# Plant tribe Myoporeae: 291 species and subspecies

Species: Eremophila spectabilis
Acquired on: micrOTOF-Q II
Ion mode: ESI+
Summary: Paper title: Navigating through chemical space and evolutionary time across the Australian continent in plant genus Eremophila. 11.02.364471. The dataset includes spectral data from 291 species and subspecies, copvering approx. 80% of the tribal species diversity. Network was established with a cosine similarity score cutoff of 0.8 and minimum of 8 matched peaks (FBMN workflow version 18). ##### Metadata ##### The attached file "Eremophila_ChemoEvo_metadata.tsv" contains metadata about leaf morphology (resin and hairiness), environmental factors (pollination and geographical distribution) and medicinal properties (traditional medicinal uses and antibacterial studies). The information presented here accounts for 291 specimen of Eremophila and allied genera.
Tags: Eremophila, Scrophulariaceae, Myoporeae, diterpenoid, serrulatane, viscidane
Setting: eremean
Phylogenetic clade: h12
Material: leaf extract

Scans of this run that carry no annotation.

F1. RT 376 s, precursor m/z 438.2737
169.1186 (61) 235.1674 (45) 274.1647 (53) 279.1986 (50) 380.2412 (999) 381.2419 (168)

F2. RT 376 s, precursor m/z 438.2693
123.0249 (34) 221.2408 (34) 380.2418 (999) 381.2456 (276)

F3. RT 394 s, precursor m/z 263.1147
79.0550 (63) 123.0796 (63) 133.0998 (78) 147.0836 (69) 147.1174 (96) 161.0954 (84) 175.1096 (206) 203.1069 (999) 204.1087 (112) 221.1229 (234)

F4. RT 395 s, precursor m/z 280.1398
81.0813 (69) 119.0865 (79) 175.1073 (146) 201.1279 (92) 203.1081 (999) 204.1068 (166) 217.1268 (83) 221.1192 (892) 222.1168 (78) 245.1147 (203)

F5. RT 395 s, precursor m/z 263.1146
119.0868 (49) 123.0797 (57) 133.0974 (86) 147.1233 (46) 175.0744 (64) 175.1119 (204) 203.1050 (999) 204.1101 (104) 217.1213 (48) 221.1168 (200)

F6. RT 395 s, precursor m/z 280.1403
159.0780 (53) 175.1181 (87) 189.1380 (70) 203.1067 (842) 204.1124 (144) 217.1264 (106) 221.1187 (999) 222.1216 (78) 245.1194 (230) 263.1296 (146)

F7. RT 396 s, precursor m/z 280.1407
119.0839 (74) 175.1138 (115) 203.1081 (984) 204.1105 (180) 217.1251 (81) 221.1176 (999) 222.1155 (144) 222.1658 (70) 245.1239 (153) 263.1253 (165)

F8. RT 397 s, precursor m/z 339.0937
81.0320 (51) 85.0285 (36) 97.0287 (43) 109.0288 (32) 117.0320 (65) 145.0290 (340) 149.0602 (30) 177.0537 (999) 178.0566 (135)

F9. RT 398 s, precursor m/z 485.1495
71.0485 (317) 85.0294 (366) 129.0550 (206) 145.0268 (82) 147.0633 (89) 177.0540 (999) 178.0562 (107) 179.0669 (51) 323.1064 (57) 339.1065 (136)

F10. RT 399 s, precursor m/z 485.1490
71.0495 (218) 85.0277 (443) 127.0361 (69) 129.0553 (192) 145.0269 (66) 147.0664 (48) 177.0546 (999) 178.0568 (135) 179.0688 (75) 339.1040 (129)

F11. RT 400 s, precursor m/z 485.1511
71.0484 (326) 85.0283 (330) 129.0539 (187) 147.0652 (82) 177.0549 (999) 178.0591 (128) 179.0640 (73) 287.0959 (37) 339.1079 (138) 340.1385 (35)

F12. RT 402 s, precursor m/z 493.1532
177.0550 (999) 178.0601 (117) 195.0629 (60) 339.1049 (310) 340.1112 (75)

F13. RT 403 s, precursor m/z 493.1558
145.0274 (45) 177.0550 (999) 178.0566 (143) 321.1008 (33) 339.1094 (303) 340.1110 (49) 438.2496 (38)

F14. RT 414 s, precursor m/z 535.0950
85.0259 (200) 109.0364 (163) 127.0389 (272) 145.0488 (135) 159.0272 (228) 177.0557 (258) 231.0534 (90) 235.1702 (62) 287.0541 (999) 288.0599 (150)

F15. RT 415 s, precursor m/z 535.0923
85.0311 (47) 97.0313 (61) 105.0152 (79) 109.0269 (92) 127.0409 (179) 145.0554 (94) 177.0555 (118) 287.0532 (999) 288.0572 (199) 289.0701 (57)

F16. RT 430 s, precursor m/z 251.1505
93.0704 (259) 105.0715 (237) 107.0842 (354) 119.0856 (280) 121.1016 (194) 131.0863 (203) 133.0996 (194) 145.1002 (433) 173.1307 (243) 191.1424 (999)

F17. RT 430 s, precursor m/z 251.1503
93.0690 (196) 105.0712 (190) 107.0850 (261) 119.0844 (203) 131.0867 (136) 145.0998 (336) 173.1318 (194) 189.1274 (137) 191.1446 (999) 192.1451 (153)

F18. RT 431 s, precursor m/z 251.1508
93.0690 (146) 105.0695 (131) 107.0860 (134) 119.0865 (138) 121.1028 (133) 131.0851 (163) 145.1022 (300) 147.1157 (149) 173.1310 (186) 191.1430 (999)

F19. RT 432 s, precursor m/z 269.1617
93.0707 (607) 107.0848 (552) 119.0857 (353) 131.0860 (318) 135.0795 (540) 147.1187 (775) 149.0944 (333) 163.1096 (505) 173.1327 (490) 191.1434 (999)

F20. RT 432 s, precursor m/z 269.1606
93.0705 (456) 107.0854 (601) 119.0845 (411) 135.0828 (427) 147.1158 (908) 149.1317 (456) 161.1314 (393) 163.1114 (525) 173.1347 (418) 191.1418 (999)

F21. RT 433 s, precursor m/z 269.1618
93.0698 (297) 107.0855 (600) 135.0803 (558) 145.1008 (305) 147.1187 (842) 149.0953 (312) 161.1285 (329) 163.1090 (381) 173.1310 (499) 191.1427 (999)

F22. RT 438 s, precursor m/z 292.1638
69.0723 (58) 123.1159 (131) 127.0771 (61) 147.1177 (134) 165.1289 (349) 166.1299 (83) 193.1226 (999) 194.1259 (158) 211.1306 (236) 239.1277 (96)

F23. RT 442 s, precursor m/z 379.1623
121.0669 (231) 121.1031 (81) 149.0605 (999) 149.1317 (81) 150.0604 (120) 167.0676 (145) 177.0534 (587) 178.0660 (75) 195.0643 (148) 322.2321 (74)

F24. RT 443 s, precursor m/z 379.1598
93.0696 (52) 105.0738 (64) 121.0647 (287) 149.0605 (999) 150.0674 (72) 159.0459 (69) 167.0710 (84) 177.0534 (609) 178.0549 (86) 195.0679 (64)

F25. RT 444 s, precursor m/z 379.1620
79.0524 (68) 107.0431 (66) 121.0640 (215) 135.1071 (63) 149.0609 (999) 150.0623 (137) 167.0676 (182) 177.0599 (451) 178.0559 (108) 195.0649 (123)

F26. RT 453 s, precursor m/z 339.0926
81.0322 (95) 109.0290 (77) 111.0823 (84) 119.0947 (83) 145.0280 (203) 163.0457 (76) 177.0562 (999) 178.0523 (109) 189.0835 (96) 241.1257 (69)

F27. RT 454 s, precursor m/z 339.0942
81.0335 (92) 105.0728 (75) 109.0272 (86) 111.0945 (80) 116.0696 (173) 145.0313 (364) 145.0835 (77) 177.0551 (999) 178.0662 (107) 321.0820 (74)

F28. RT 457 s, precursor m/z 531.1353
117.0298 (44) 138.0601 (31) 145.0319 (70) 163.0386 (141) 177.0552 (999) 178.0589 (180) 231.1318 (36)

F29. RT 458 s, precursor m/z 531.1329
145.0336 (60) 163.0418 (107) 177.0547 (999) 178.0564 (135)

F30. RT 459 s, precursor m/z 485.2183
71.0501 (170) 85.0269 (301) 129.0552 (177) 135.1161 (117) 145.0522 (120) 177.0532 (999) 178.0605 (200) 219.1724 (479) 220.1746 (116) 231.0485 (138)

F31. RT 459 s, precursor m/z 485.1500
71.0496 (183) 85.0270 (430) 127.0398 (89) 129.0558 (169) 145.0274 (134) 177.0549 (999) 178.0636 (83) 219.1752 (514) 339.1049 (132) 339.1473 (94)

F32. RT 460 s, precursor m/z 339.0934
85.0288 (39) 97.0306 (124) 99.0506 (35) 145.0298 (334) 146.0339 (61) 177.0547 (999) 178.0554 (85) 195.0636 (34)

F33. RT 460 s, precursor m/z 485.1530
71.0501 (303) 85.0287 (367) 109.1020 (186) 129.0552 (215) 135.1177 (107) 177.0553 (999) 177.1643 (122) 178.0594 (171) 219.1765 (961) 339.1075 (153)

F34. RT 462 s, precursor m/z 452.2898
179.0675 (56) 233.1808 (53) 259.1190 (56) 291.1898 (50) 394.2597 (999) 395.2599 (319) 452.2948 (544)

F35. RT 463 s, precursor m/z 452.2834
98.0652 (52) 179.0636 (60) 219.1616 (44) 253.1781 (47) 371.1266 (44) 394.2572 (999) 395.2675 (301)

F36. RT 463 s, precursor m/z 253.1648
79.0567 (250) 93.0702 (283) 105.0702 (405) 107.0862 (528) 119.0840 (999) 121.1022 (275) 133.0994 (297) 147.1179 (208) 189.1640 (348) 217.1567 (219)

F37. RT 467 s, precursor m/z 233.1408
93.0680 (81) 105.0697 (165) 107.0859 (71) 119.0855 (999) 120.0873 (143) 131.0856 (97) 133.0997 (75) 135.0789 (84) 145.1004 (97) 147.0775 (68)

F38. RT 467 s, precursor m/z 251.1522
91.0555 (71) 95.0850 (102) 105.0693 (61) 107.0874 (81) 119.0853 (999) 120.0892 (94) 133.1033 (52) 145.1026 (76) 173.1354 (51) 191.1426 (103)

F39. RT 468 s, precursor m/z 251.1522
93.0695 (103) 95.0855 (195) 105.0698 (82) 119.0853 (999) 120.0876 (109) 121.1010 (103) 131.0838 (118) 133.1027 (111) 145.1022 (85) 191.1438 (148)

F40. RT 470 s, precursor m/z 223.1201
93.0735 (256) 105.0701 (210) 107.0857 (290) 109.0656 (290) 109.0980 (191) 119.0872 (166) 135.1149 (289) 159.1173 (999) 177.1286 (401) 187.1100 (194)

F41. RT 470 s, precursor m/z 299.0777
77.0399 (136) 105.0341 (780) 159.0482 (159) 159.1186 (210) 177.0569 (281) 177.1268 (999) 178.1302 (195) 187.1116 (242) 205.1246 (568) 223.1392 (205)

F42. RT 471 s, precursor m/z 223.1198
81.0701 (309) 95.0865 (162) 105.0689 (147) 107.0878 (203) 119.0846 (193) 131.0865 (207) 135.0779 (166) 135.1173 (263) 159.1169 (999) 177.1261 (548)

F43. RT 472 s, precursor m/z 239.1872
81.0701 (785) 93.0714 (500) 95.0865 (999) 105.0714 (618) 107.0844 (867) 109.1026 (585) 119.0853 (745) 121.1024 (417) 137.0935 (446) 147.1180 (573)

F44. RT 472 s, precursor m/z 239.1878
81.0690 (964) 93.0709 (515) 95.0855 (999) 105.0703 (692) 107.0859 (959) 109.1003 (658) 119.0852 (897) 123.1159 (397) 135.1168 (533) 147.1173 (777)

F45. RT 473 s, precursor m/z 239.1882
81.0705 (999) 93.0694 (551) 95.0863 (891) 105.0696 (525) 107.0855 (710) 109.0996 (578) 119.0864 (733) 121.1021 (357) 135.1169 (537) 147.1171 (770)

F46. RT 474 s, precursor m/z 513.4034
119.0858 (103) 147.1174 (83) 177.1655 (63) 203.1806 (420) 204.1816 (216) 221.1902 (999) 222.1906 (154) 222.2501 (64) 239.2049 (364) 240.2007 (76)

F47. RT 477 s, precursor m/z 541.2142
93.0711 (101) 121.1003 (140) 149.0609 (223) 149.0963 (150) 167.0700 (152) 167.1081 (391) 177.0541 (999) 195.0666 (441) 325.1415 (99) 343.1599 (152)

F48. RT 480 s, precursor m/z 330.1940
123.0826 (954) 147.1088 (891) 161.0938 (486) 161.1174 (919) 185.1323 (657) 233.1552 (567) 285.1881 (531) 302.2131 (864) 312.1904 (837) 312.2208 (999)

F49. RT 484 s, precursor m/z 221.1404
81.0690 (476) 85.0646 (783) 105.0696 (429) 107.0864 (999) 119.0846 (748) 121.1000 (386) 137.0963 (536) 161.0956 (482) 161.1313 (533) 163.1116 (486)

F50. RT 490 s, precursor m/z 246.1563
69.0705 (254) 81.0689 (198) 105.0719 (245) 107.0850 (282) 119.0831 (186) 121.0999 (395) 123.1184 (586) 147.1167 (999) 165.1275 (823) 193.1179 (179)

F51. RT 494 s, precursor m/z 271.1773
81.0716 (581) 83.0849 (619) 95.0858 (951) 99.0440 (907) 107.0860 (982) 109.1017 (776) 119.0855 (923) 121.1005 (884) 123.1183 (573) 133.1019 (999)

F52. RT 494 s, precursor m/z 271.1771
69.0697 (455) 95.0863 (999) 99.0453 (985) 107.0856 (606) 109.1018 (549) 119.0853 (760) 121.1006 (537) 123.1159 (483) 133.1005 (755) 179.1069 (389)

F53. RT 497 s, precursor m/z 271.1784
69.0701 (468) 81.0697 (622) 95.0867 (762) 99.0437 (671) 107.0858 (947) 109.1019 (817) 119.0857 (942) 121.1028 (635) 133.1023 (999) 151.1107 (519)

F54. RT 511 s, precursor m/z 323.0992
111.0378 (32) 117.0347 (40) 121.0705 (40) 135.1392 (31) 145.0287 (228) 146.0337 (54) 147.0792 (33) 149.0529 (47) 177.0548 (999) 178.0599 (139)

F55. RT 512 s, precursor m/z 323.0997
117.0350 (42) 129.0536 (30) 145.0270 (257) 149.0603 (37) 163.0367 (36) 177.0555 (999) 178.0601 (125) 305.1401 (32)

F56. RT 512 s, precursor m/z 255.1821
81.0695 (347) 85.0644 (868) 95.0858 (307) 105.0700 (336) 107.0852 (317) 121.1018 (288) 135.1161 (368) 159.1178 (999) 161.1328 (300) 201.1625 (399)

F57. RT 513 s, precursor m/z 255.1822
81.0699 (407) 85.0645 (760) 93.0697 (358) 95.0847 (368) 119.0870 (320) 121.1020 (334) 135.1153 (353) 159.1169 (999) 161.1335 (350) 201.1639 (347)

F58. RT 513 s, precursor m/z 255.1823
81.0709 (313) 85.0648 (704) 95.0859 (319) 105.0703 (317) 119.0852 (357) 121.1016 (438) 135.1161 (337) 159.1173 (999) 161.1321 (365) 201.1634 (301)

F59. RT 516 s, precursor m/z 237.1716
81.0704 (742) 85.0651 (999) 93.0703 (904) 95.0860 (812) 105.0713 (699) 107.0859 (769) 119.0851 (937) 121.1019 (798) 159.1163 (965) 161.1308 (819)

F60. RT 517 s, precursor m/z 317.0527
133.1056 (45) 161.1312 (60) 183.1163 (61) 185.0994 (60) 185.1303 (154) 301.0343 (49) 301.0898 (53) 302.0411 (999) 303.0429 (215) 304.0558 (74)

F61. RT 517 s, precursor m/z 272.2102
85.0657 (696) 105.0715 (300) 107.0853 (326) 121.1005 (282) 135.1148 (310) 159.1190 (999) 161.1315 (752) 175.1475 (315) 201.1650 (503) 219.1740 (305)

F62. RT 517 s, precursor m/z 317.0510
87.0471 (50) 139.0704 (41) 161.1329 (45) 185.1325 (116) 237.1538 (56) 274.0494 (49) 301.0287 (55) 302.0421 (999) 303.0499 (181) 304.0415 (49)

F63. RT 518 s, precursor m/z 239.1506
81.0697 (466) 93.0704 (631) 95.0860 (437) 105.0689 (388) 107.0859 (452) 119.0844 (683) 121.1032 (461) 133.1014 (540) 159.1164 (429) 175.1457 (999)

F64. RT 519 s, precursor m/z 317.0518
69.0330 (63) 81.0687 (93) 87.0452 (73) 99.0442 (69) 115.0388 (71) 145.1017 (69) 159.1185 (63) 185.1313 (164) 302.0435 (999) 303.0442 (142)

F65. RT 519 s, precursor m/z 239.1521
93.0703 (305) 95.0854 (461) 107.0861 (493) 119.0863 (676) 121.1013 (531) 133.1023 (558) 135.1181 (440) 159.1163 (494) 175.1485 (999) 193.1586 (330)

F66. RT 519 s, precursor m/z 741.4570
271.2050 (41) 289.2128 (83) 291.1918 (57) 299.2002 (225) 317.2101 (863) 318.2136 (194) 335.2197 (999) 336.2284 (182) 353.2310 (325) 354.2377 (72)

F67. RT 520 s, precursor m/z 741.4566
289.2157 (57) 291.1960 (42) 299.1999 (172) 317.2102 (999) 318.2136 (250) 335.2217 (941) 336.2244 (222) 353.2314 (325) 354.2354 (86) 371.2396 (44)

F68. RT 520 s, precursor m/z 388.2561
139.0748 (540) 187.1457 (470) 205.1570 (450) 271.2050 (655) 272.2030 (231) 281.1902 (324) 289.2170 (493) 299.1985 (968) 317.2090 (999) 318.2059 (306)

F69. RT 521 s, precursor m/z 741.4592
203.1766 (35) 289.2154 (54) 299.1998 (169) 317.2107 (926) 318.2148 (188) 335.2213 (999) 336.2245 (214) 353.2330 (304) 354.2332 (67) 371.2422 (33)

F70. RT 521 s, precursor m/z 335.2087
87.0432 (378) 95.0857 (505) 107.0845 (505) 109.1024 (347) 115.0389 (499) 139.0763 (428) 175.1497 (999) 271.2091 (409) 289.2138 (973) 299.1978 (517)

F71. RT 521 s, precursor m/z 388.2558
139.0778 (303) 175.1451 (302) 187.1506 (326) 205.1576 (314) 271.2044 (596) 281.1870 (272) 289.2150 (411) 299.1994 (999) 317.2114 (804) 318.2142 (265)

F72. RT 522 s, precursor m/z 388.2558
139.0754 (287) 187.1485 (273) 203.1781 (212) 205.1592 (239) 271.2039 (462) 281.1921 (233) 289.2136 (509) 299.2002 (999) 300.2054 (222) 317.2129 (663)

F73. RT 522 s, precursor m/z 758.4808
299.1909 (36) 317.2088 (193) 335.2208 (290) 336.2220 (64) 353.2350 (164) 354.2345 (48) 371.2412 (64) 388.2693 (999) 389.2729 (227) 390.2743 (39)

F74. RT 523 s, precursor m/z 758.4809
317.2087 (191) 318.2158 (64) 335.2243 (327) 336.2340 (51) 353.2302 (229) 354.2398 (42) 371.2431 (57) 388.2687 (999) 389.2708 (217) 390.2712 (54)

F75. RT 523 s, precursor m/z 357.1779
69.0350 (140) 163.1111 (184) 207.1362 (176) 229.1578 (86) 233.1541 (107) 257.1488 (126) 259.1331 (91) 275.1633 (999) 276.1660 (207) 293.1755 (95)

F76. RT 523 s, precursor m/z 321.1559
69.0334 (463) 95.0869 (132) 123.1164 (249) 149.0973 (156) 163.1134 (249) 207.1416 (126) 231.1356 (172) 233.1564 (300) 275.1656 (999) 276.1724 (174)

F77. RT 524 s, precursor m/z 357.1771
69.0326 (117) 163.1109 (221) 187.1503 (97) 207.1388 (143) 233.1520 (167) 257.1537 (114) 275.1649 (999) 276.1654 (235) 293.1745 (95) 321.1691 (114)

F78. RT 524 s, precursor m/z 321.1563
69.0329 (533) 123.1158 (216) 145.1033 (124) 163.1109 (250) 187.1438 (135) 191.1113 (125) 233.1127 (152) 233.1535 (310) 275.1640 (999) 276.1624 (200)

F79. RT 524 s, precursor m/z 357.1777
69.0343 (102) 163.1120 (180) 207.1385 (126) 215.1405 (68) 233.1496 (142) 257.1532 (120) 275.1639 (999) 276.1652 (178) 293.1765 (70) 321.1696 (71)

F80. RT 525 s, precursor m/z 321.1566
69.0343 (429) 123.1195 (180) 149.0962 (175) 163.1136 (396) 187.1465 (145) 215.1442 (191) 231.1385 (195) 233.1504 (450) 275.1630 (999) 276.1676 (278)

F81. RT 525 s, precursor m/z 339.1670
69.0338 (292) 149.0930 (129) 163.1099 (296) 207.1361 (143) 211.1368 (124) 229.1585 (113) 231.1343 (200) 233.1570 (356) 275.1649 (999) 276.1609 (224)

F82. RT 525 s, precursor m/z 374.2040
69.0383 (77) 163.1095 (135) 207.1389 (138) 257.1553 (68) 275.1641 (999) 276.1705 (160) 293.1714 (205) 303.1595 (99) 321.1709 (415) 322.1789 (76)

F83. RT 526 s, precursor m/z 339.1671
69.0312 (328) 123.1186 (132) 163.1089 (357) 165.1266 (186) 177.0563 (162) 207.1346 (170) 233.1488 (204) 259.1247 (113) 275.1648 (999) 276.1652 (218)

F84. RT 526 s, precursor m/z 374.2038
69.0343 (104) 163.1091 (143) 207.1373 (143) 257.1484 (77) 275.1640 (999) 276.1671 (179) 293.1749 (233) 303.1600 (71) 321.1706 (493) 322.1724 (151)

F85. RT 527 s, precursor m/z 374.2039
69.0328 (94) 163.1092 (151) 207.1340 (128) 257.1548 (118) 275.1633 (999) 276.1662 (201) 293.1800 (220) 303.1613 (119) 321.1696 (776) 322.1796 (123)

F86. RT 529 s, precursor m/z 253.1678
71.0492 (402) 81.0698 (291) 93.0714 (359) 99.0443 (999) 105.0710 (360) 107.0876 (450) 109.0649 (327) 119.0856 (628) 121.1007 (393) 133.0987 (333)

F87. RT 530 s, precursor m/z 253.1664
71.0479 (450) 81.0696 (469) 95.0867 (377) 99.0437 (999) 107.0856 (410) 119.0858 (435) 121.1016 (481) 131.0854 (368) 133.1007 (404) 159.1181 (336)

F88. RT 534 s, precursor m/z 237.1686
69.0339 (471) 81.0694 (617) 91.0534 (349) 93.0704 (999) 105.0693 (435) 107.0841 (342) 109.1013 (591) 121.1016 (340) 135.0815 (322) 135.1174 (830)

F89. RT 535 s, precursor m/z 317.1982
119.0856 (524) 139.0742 (190) 145.1037 (357) 157.1006 (999) 169.1030 (228) 187.1492 (334) 211.1481 (263) 223.1479 (512) 225.1658 (257) 263.1834 (232)

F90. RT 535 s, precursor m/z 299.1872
119.0844 (221) 157.1024 (647) 169.1015 (459) 171.1170 (360) 183.1165 (325) 197.1314 (317) 211.1466 (290) 223.1475 (999) 224.1539 (245) 225.1634 (612)

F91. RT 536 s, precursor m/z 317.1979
119.0855 (550) 145.1007 (376) 157.1017 (999) 169.1013 (256) 171.1150 (205) 187.1476 (398) 197.1316 (198) 211.1483 (235) 223.1492 (569) 225.1644 (276)

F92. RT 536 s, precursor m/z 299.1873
119.0861 (161) 157.1020 (649) 169.1024 (378) 171.1173 (221) 183.1155 (256) 197.1324 (269) 211.1456 (344) 223.1487 (999) 224.1535 (229) 225.1643 (486)

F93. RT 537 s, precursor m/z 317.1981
119.0861 (579) 145.1009 (448) 157.1021 (999) 169.1017 (322) 171.1161 (204) 187.1498 (378) 197.1317 (188) 211.1507 (294) 223.1485 (643) 225.1635 (300)

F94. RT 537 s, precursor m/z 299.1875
145.1011 (118) 157.1009 (602) 169.1010 (368) 171.1160 (279) 183.1178 (172) 197.1338 (192) 211.1476 (323) 223.1484 (999) 224.1507 (182) 225.1628 (468)

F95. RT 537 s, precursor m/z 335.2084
119.0857 (543) 139.0764 (359) 145.1004 (395) 157.1017 (999) 169.1034 (359) 187.1486 (440) 211.1477 (407) 223.1483 (753) 225.1599 (437) 271.2039 (331)

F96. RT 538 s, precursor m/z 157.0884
91.0553 (34) 115.0539 (116) 128.0635 (42) 129.0717 (100) 141.0702 (681) 142.0779 (999) 143.0813 (162) 144.1032 (33) 155.0835 (48)

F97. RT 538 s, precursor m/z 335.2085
119.0862 (731) 139.0756 (522) 145.1011 (512) 157.1025 (999) 169.1009 (383) 171.1168 (332) 187.1489 (490) 197.1323 (330) 223.1488 (614) 225.1604 (561)

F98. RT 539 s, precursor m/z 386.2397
227.1801 (227) 255.1811 (221) 273.1835 (368) 287.2028 (999) 288.2074 (218) 297.1822 (327) 305.1749 (255) 315.1928 (689) 316.1994 (254) 333.2016 (524)

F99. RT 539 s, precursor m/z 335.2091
119.0868 (566) 139.0760 (424) 145.1014 (516) 157.1019 (999) 169.1008 (299) 171.1153 (317) 187.1470 (456) 211.1471 (427) 223.1495 (705) 225.1623 (420)

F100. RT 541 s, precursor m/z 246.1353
91.0549 (87) 122.0972 (73) 145.1028 (79) 188.0730 (79) 190.1247 (82) 205.0650 (66) 216.1048 (999) 217.1032 (118) 231.1289 (636) 232.1294 (67)

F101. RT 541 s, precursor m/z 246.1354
123.1139 (77) 178.1118 (96) 188.0725 (133) 189.0861 (82) 203.1355 (81) 204.1071 (81) 216.1014 (999) 217.0971 (122) 231.1275 (935) 232.1189 (85)

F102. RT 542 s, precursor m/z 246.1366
109.0639 (120) 119.0883 (115) 131.0852 (165) 142.0854 (134) 157.0938 (125) 188.0676 (117) 216.1050 (999) 217.1042 (212) 231.1261 (680) 232.1311 (117)

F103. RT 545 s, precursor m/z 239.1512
81.0703 (586) 93.0711 (529) 105.0695 (428) 107.0852 (999) 111.0813 (445) 119.0829 (292) 123.1180 (414) 135.1163 (506) 149.0977 (935) 219.1800 (330)

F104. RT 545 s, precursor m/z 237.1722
81.0701 (317) 93.0695 (391) 95.0862 (342) 107.0870 (378) 111.0805 (432) 121.1031 (328) 123.1169 (644) 149.0975 (999) 163.1145 (324) 219.1746 (680)

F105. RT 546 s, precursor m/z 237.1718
81.0693 (307) 93.0713 (226) 107.0870 (298) 111.0808 (386) 123.1175 (619) 135.1166 (275) 149.0960 (999) 163.1115 (285) 204.1499 (254) 219.1749 (575)

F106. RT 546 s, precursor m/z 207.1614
69.0696 (778) 81.0685 (460) 93.0696 (473) 95.0852 (999) 107.0863 (537) 109.0626 (425) 111.0814 (470) 123.0820 (477) 135.1165 (420) 137.0982 (373)

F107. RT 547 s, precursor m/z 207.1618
69.0704 (948) 81.0699 (887) 93.0703 (550) 95.0858 (987) 97.1008 (612) 107.0858 (779) 109.0999 (573) 111.0812 (699) 123.0792 (999) 133.1013 (598)

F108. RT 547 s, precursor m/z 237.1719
81.0699 (323) 93.0701 (270) 107.0865 (277) 111.0803 (417) 123.1174 (602) 149.0961 (999) 161.1349 (189) 163.1127 (287) 204.1507 (222) 219.1757 (503)

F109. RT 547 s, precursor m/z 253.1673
69.0700 (691) 81.0704 (726) 95.0861 (999) 107.0848 (564) 109.1010 (752) 119.0860 (559) 123.0810 (560) 133.1009 (513) 189.1624 (538) 207.1738 (749)

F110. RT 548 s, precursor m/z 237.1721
81.0704 (334) 93.0704 (285) 107.0864 (442) 111.0806 (573) 119.0837 (309) 123.1178 (577) 135.1171 (289) 149.0970 (999) 163.1141 (277) 219.1744 (575)

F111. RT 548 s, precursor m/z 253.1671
69.0703 (544) 81.0703 (732) 95.0858 (999) 107.0861 (643) 109.1021 (680) 119.0861 (559) 123.0797 (465) 133.1004 (425) 189.1650 (419) 207.1746 (761)

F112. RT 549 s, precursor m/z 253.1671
69.0693 (561) 81.0693 (578) 95.0857 (967) 105.0707 (381) 107.0858 (507) 109.1008 (537) 123.0810 (465) 133.1009 (400) 189.1647 (414) 207.1746 (999)

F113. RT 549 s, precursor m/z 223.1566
69.0708 (510) 81.0705 (939) 93.0696 (875) 95.0874 (670) 105.0698 (540) 107.0848 (768) 109.1006 (361) 121.1025 (999) 137.1331 (378) 147.1187 (444)

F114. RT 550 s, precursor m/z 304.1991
69.0693 (62) 95.0853 (95) 107.0850 (56) 121.1006 (337) 141.0914 (323) 165.1293 (80) 177.1626 (161) 205.1599 (164) 223.1695 (999) 224.1733 (146)

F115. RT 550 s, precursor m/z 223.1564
69.0704 (649) 81.0698 (999) 93.0705 (628) 95.0859 (779) 105.0715 (485) 107.0859 (733) 119.0852 (329) 121.1021 (912) 137.1322 (381) 165.1287 (311)

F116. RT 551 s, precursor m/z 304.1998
81.0692 (91) 95.0875 (93) 121.1020 (330) 141.0911 (315) 153.0928 (54) 165.1293 (75) 177.1630 (165) 205.1602 (171) 223.1694 (999) 224.1737 (133)

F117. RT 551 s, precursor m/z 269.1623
69.0696 (247) 81.0703 (429) 93.0719 (211) 95.0866 (415) 107.0875 (251) 109.1002 (323) 121.1016 (999) 135.1153 (255) 141.0954 (182) 177.1641 (247)

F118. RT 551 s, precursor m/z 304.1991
81.0683 (83) 95.0875 (98) 113.0962 (78) 121.1013 (413) 141.0905 (391) 153.0927 (60) 177.1641 (186) 205.1581 (164) 223.1698 (999) 224.1715 (190)
